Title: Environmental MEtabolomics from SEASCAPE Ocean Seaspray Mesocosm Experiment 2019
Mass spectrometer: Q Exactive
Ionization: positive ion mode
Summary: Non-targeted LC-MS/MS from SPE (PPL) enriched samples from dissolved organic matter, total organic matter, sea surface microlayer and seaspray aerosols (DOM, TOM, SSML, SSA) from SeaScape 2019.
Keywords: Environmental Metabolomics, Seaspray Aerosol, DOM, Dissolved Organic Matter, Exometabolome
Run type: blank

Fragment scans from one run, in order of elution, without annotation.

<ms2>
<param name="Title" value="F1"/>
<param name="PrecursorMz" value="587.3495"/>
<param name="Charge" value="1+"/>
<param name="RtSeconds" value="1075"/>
<mass>587.3472 397.2372 396.2702 396.2339 395.2597 383.2218 382.2537 382.2187 266.1359 228.1199 222.1457 215.1075 214.1043 208.1300 185.1147 171.0986 153.0885</mass>
<rel>0.181 0.104 0.062 1.000 0.025 0.050 0.029 0.447 0.026 0.219 0.173 0.036 0.710 0.044 0.023 0.055 0.027</rel>
</ms2>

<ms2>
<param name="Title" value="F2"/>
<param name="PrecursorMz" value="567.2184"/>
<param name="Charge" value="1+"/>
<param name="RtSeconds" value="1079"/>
<mass>567.2137 526.4969 509.1829 481.1414 445.2734 396.2341 360.2122 327.2446 253.1041 220.1283 206.2319 192.0634 152.0163 149.0230 147.1894 128.1543 92.0398 90.1123</mass>
<rel>1.000 0.057 0.063 0.121 0.108 0.068 0.092 0.057 0.069 0.056 0.052 0.057 0.083 0.066 0.057 0.061 0.059 0.061</rel>
</ms2>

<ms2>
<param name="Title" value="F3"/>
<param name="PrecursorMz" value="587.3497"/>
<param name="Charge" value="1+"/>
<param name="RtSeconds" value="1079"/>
<mass>587.3479 396.2719 396.2342 382.2563 382.2192 252.1190 228.1202 222.1446 214.1046 208.1305 185.1138 171.0990 153.0880 149.0230</mass>
<rel>0.257 0.080 0.917 0.063 1.000 0.038 0.692 0.026 0.365 0.193 0.047 0.048 0.036 0.043</rel>
</ms2>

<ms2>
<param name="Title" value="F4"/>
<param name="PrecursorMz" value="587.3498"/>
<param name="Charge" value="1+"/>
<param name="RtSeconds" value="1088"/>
<mass>587.3507 397.2386 396.2349 395.2601 383.2228 382.2195 266.1356 252.1203 229.1238 228.1203 215.1082 214.1047 209.1337 208.1305 185.1146 171.0988 153.0883</mass>
<rel>0.204 0.152 0.879 0.029 0.159 1.000 0.021 0.048 0.061 0.852 0.027 0.296 0.022 0.236 0.062 0.031 0.021</rel>
</ms2>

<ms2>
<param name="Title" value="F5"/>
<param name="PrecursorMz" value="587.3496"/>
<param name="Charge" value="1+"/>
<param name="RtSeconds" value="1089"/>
<mass>587.3496 396.2341 395.2610 382.2191 365.9346 252.1212 228.1201 214.1044 208.1306 185.1145 171.0991 149.0236</mass>
<rel>0.266 0.891 0.031 1.000 0.022 0.040 0.804 0.263 0.201 0.048 0.042 0.046</rel>
</ms2>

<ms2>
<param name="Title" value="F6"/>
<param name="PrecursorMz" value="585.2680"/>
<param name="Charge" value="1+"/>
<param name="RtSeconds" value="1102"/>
<mass>541.2435 505.2216 401.1214 394.2560 383.1122 380.2405 355.0821 293.1384 275.1276 253.1067 228.1204 220.1669 217.0856 214.1050 207.0649 189.0543 149.0231 69.0697</mass>
<rel>0.154 0.053 0.067 0.338 0.083 0.136 0.050 0.179 0.134 0.394 0.077 0.056 0.457 0.192 0.226 0.197 1.000 0.065</rel>
</ms2>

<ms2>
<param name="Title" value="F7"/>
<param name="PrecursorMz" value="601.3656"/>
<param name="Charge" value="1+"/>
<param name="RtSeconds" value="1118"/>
<mass>601.3648 411.2512 410.2863 410.2497 409.2747 408.2703 397.2369 396.2719 396.2345 280.1505 266.1360 228.1201 222.1459 214.1044 185.1147 171.0986 153.0880</mass>
<rel>0.232 0.024 0.040 0.966 0.043 0.022 0.046 0.036 1.000 0.025 0.034 0.834 0.284 0.313 0.057 0.045 0.025</rel>
</ms2>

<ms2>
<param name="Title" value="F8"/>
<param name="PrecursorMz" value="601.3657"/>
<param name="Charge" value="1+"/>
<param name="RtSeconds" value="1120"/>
<mass>601.3661 411.2529 410.2500 409.2759 408.2709 397.2389 396.2347 280.1514 266.1352 229.1234 228.1202 222.1460 214.1045 185.1147 171.0990</mass>
<rel>0.249 0.069 0.926 0.031 0.023 0.078 1.000 0.023 0.046 0.029 0.878 0.291 0.346 0.068 0.049</rel>
</ms2>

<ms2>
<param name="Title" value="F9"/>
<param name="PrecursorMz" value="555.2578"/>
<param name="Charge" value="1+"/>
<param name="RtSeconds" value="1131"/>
<mass>401.1226 384.1155 383.1123 303.1586 254.1104 253.1069 235.0963 218.0890 217.0857 199.0751 167.0337 150.0265 149.0232 69.0696</mass>
<rel>0.100 0.024 0.124 0.020 0.039 0.329 0.131 0.061 0.533 0.117 0.074 0.066 1.000 0.148</rel>
</ms2>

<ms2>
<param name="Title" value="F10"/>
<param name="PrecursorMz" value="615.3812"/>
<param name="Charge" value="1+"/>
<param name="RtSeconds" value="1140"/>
<mass>615.3818 424.2647 410.2885 410.2489 368.2040 364.2426 250.1771 236.1621 228.1202 214.1045 171.0992 168.0457 157.9760 149.0232</mass>
<rel>0.215 1.000 0.076 0.513 0.061 0.068 0.177 0.134 0.471 0.663 0.069 0.021 0.020 0.032</rel>
</ms2>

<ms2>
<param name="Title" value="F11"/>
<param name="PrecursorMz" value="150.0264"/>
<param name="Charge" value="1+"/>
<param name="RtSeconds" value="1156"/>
<mass>150.0265 122.0314 121.0281 112.0470 99.0391 94.0366 66.0416 65.0382</mass>
<rel>1.000 0.128 0.018 0.009 0.007 0.008 0.013 0.006</rel>
</ms2>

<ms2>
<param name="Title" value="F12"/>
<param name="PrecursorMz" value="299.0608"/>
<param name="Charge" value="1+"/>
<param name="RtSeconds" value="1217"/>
<mass>285.0286 281.1882 271.9106 225.1268 187.1488 187.1125 171.0821 147.0814 130.1604 119.0843 102.0651 97.9137 51.0192</mass>
<rel>1.000 0.332 0.355 0.317 0.298 0.411 0.304 0.343 0.299 0.321 0.288 0.314 0.281</rel>
</ms2>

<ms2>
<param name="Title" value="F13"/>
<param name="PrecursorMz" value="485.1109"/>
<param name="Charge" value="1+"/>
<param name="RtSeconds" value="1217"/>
<mass>485.1114 441.8804 440.7088 416.0450 280.2238 274.8694 233.0772 214.1042 193.0499 185.1685 175.1190 175.0376 165.0905 117.0541 84.0330 82.0730 75.9521 73.9857</mass>
<rel>1.000 0.020 0.017 0.019 0.035 0.020 0.017 0.020 0.029 0.018 0.017 0.019 0.022 0.056 0.016 0.019 0.016 0.016</rel>
</ms2>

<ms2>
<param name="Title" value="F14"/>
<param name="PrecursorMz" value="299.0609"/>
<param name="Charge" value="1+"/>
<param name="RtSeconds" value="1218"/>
<mass>285.0275 239.1414 222.1523 192.0991 187.8099 162.9126 152.0186 125.8920 94.9875 53.0577 53.0267</mass>
<rel>1.000 0.437 0.426 0.417 0.429 0.428 0.490 0.387 0.428 0.386 0.432</rel>
</ms2>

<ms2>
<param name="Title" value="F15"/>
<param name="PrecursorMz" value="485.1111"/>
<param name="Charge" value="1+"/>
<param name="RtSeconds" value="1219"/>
<mass>485.1113 466.3346 396.7158 368.2349 358.7955 250.1518 249.1484 228.1197 214.1037 198.0413 185.1680 172.9233 83.0863 79.9104 68.0762 63.9165 54.0515</mass>
<rel>1.000 0.056 0.035 0.043 0.038 0.037 0.036 0.091 0.131 0.042 0.033 0.039 0.033 0.030 0.031 0.034 0.033</rel>
</ms2>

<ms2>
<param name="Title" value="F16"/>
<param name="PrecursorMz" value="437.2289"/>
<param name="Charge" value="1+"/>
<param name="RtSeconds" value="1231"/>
<mass>437.2290 404.4366 330.1750 304.8102 260.7509 233.0770 202.8650 192.0283 161.1326</mass>
<rel>1.000 0.052 0.052 0.057 0.053 0.267 0.058 0.063 0.075</rel>
</ms2>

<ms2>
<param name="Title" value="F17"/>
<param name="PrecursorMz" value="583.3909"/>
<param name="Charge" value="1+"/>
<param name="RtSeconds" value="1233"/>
<mass>583.3939 410.2503 396.2348 392.2764 384.2234 383.2211 382.2193 378.2605 357.8012 252.1198 236.1618 228.1205 222.1452 214.1048 208.1306 171.0987 74.0598 51.0099</mass>
<rel>0.587 0.127 0.302 0.852 0.057 0.085 0.485 0.160 0.031 0.056 0.129 0.207 0.133 1.000 0.313 0.168 0.030 0.033</rel>
</ms2>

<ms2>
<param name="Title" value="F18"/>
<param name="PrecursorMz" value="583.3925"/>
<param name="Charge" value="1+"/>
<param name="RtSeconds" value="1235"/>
<mass>583.3942 544.8145 433.7253 410.2491 396.2333 392.2767 382.2191 378.2600 363.4303 293.1367 236.1597 228.1203 222.1447 214.1045 208.1306 171.0997 73.0641 70.0182</mass>
<rel>0.596 0.041 0.039 0.154 0.265 0.726 0.503 0.323 0.039 0.038 0.097 0.457 0.115 1.000 0.322 0.193 0.063 0.039</rel>
</ms2>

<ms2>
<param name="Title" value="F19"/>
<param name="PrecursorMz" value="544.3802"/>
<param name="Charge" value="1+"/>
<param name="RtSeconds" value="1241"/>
<mass>544.3810 414.2809 396.2702 353.2660 338.2661</mass>
<rel>0.489 0.022 0.029 0.025 1.000</rel>
</ms2>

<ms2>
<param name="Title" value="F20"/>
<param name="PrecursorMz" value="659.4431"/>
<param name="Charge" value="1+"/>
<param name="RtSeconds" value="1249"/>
<mass>659.4464 468.3281 294.2396 256.1526 214.1044 171.0994 99.8997</mass>
<rel>0.253 0.573 0.375 0.072 1.000 0.064 0.020</rel>
</ms2>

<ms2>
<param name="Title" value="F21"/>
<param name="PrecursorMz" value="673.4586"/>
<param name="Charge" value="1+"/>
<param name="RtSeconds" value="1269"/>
<mass>673.4570 483.3458 482.3438 468.3286 352.2459 308.2553 294.2388 228.1198 215.1087 214.1043 171.0983</mass>
<rel>0.300 0.034 0.661 0.189 0.031 0.339 0.122 0.341 0.023 1.000 0.057</rel>
</ms2>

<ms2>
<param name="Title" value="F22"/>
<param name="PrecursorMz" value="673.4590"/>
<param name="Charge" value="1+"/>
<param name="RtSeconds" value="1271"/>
<mass>673.4607 483.3470 482.3436 468.3280 352.2442 308.2550 294.2392 256.1506 228.1199 214.1043 171.0986</mass>
<rel>0.336 0.041 0.720 0.210 0.023 0.341 0.149 0.025 0.426 1.000 0.063</rel>
</ms2>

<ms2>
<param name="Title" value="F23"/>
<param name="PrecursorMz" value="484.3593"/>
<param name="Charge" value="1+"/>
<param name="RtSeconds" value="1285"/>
<mass>484.3596 469.7839 462.1919 452.3325 449.0153 353.2453 278.2443 252.1191 228.1198 214.1045 207.9578 171.0984 162.1369 153.0879 146.9754 127.1188 101.8893 65.0548</mass>
<rel>1.000 0.006 0.006 0.126 0.007 0.010 0.073 0.029 0.036 0.153 0.006 0.035 0.006 0.027 0.007 0.006 0.006 0.006</rel>
</ms2>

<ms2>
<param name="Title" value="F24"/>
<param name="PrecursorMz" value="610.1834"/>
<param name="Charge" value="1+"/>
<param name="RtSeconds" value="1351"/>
<mass>418.9942 373.0794 355.0692 344.9761 303.0199 299.0613 286.9879 285.0090 281.0519 268.9778 239.0947 225.0430 221.0832 167.0551 149.0448 114.0730 91.0570 73.0466</mass>
<rel>0.395 0.118 0.677 0.254 0.399 0.955 0.213 0.910 0.113 0.362 0.935 0.128 0.214 0.516 0.181 0.226 1.000 0.122</rel>
</ms2>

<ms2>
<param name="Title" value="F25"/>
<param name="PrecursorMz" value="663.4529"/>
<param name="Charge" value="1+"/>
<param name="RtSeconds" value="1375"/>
<mass>551.3275 495.2646 439.2021 383.1396 327.0776</mass>
<rel>0.057 1.000 0.782 0.282 0.045</rel>
</ms2>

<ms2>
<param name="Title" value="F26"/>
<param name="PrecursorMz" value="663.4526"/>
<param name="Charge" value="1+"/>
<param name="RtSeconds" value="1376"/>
<mass>551.3280 495.2654 439.2028 383.1404 327.0784</mass>
<rel>0.055 1.000 0.811 0.297 0.043</rel>
</ms2>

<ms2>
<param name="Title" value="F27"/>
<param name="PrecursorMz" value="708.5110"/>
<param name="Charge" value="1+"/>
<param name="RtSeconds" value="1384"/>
<mass>628.9019 623.8307 551.3278 495.2647 439.2021 383.1375 370.0747 347.2345 339.6891 321.1282 307.1513 255.7193 246.1048 204.8177 145.9633 127.1214 112.9776 58.0142</mass>
<rel>0.034 0.034 0.165 1.000 0.342 0.052 0.030 0.033 0.035 0.033 0.035 0.030 0.035 0.031 0.030 0.030 0.046 0.030</rel>
</ms2>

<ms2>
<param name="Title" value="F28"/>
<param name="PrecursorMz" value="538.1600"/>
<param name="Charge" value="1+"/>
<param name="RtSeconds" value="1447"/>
<mass>417.0344 361.0272 346.9737 345.9757 344.9740 301.0586 300.0617 299.0613 283.0482 281.0493 241.0913 239.0948 225.0450 169.0517 168.0556 167.0551 149.0446 91.0570</mass>
<rel>0.061 0.168 0.359 0.109 0.131 1.000 0.381 0.764 0.061 0.069 0.074 0.109 0.073 0.183 0.100 0.592 0.186 0.309</rel>
</ms2>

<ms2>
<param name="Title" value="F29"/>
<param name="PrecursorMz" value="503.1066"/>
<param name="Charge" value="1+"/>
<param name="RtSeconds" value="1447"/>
<mass>367.1989 359.0284 344.9754 329.0450 299.0609 283.0305 281.0501 269.9552 239.0940 236.1478 234.7629 202.1205 183.1860 167.0549 149.0446 91.0570 85.8773 76.0853</mass>
<rel>0.062 0.136 0.429 0.051 1.000 0.096 0.104 0.044 0.146 0.044 0.044 0.046 0.044 0.769 0.255 0.270 0.044 0.041</rel>
</ms2>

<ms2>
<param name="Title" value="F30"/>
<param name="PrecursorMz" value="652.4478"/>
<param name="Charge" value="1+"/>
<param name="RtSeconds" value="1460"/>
<mass>537.3126 467.2341 397.1562 327.0780 321.1237 251.0451 149.9883 71.0849</mass>
<rel>0.713 1.000 0.676 0.209 0.037 0.035 0.025 0.048</rel>
</ms2>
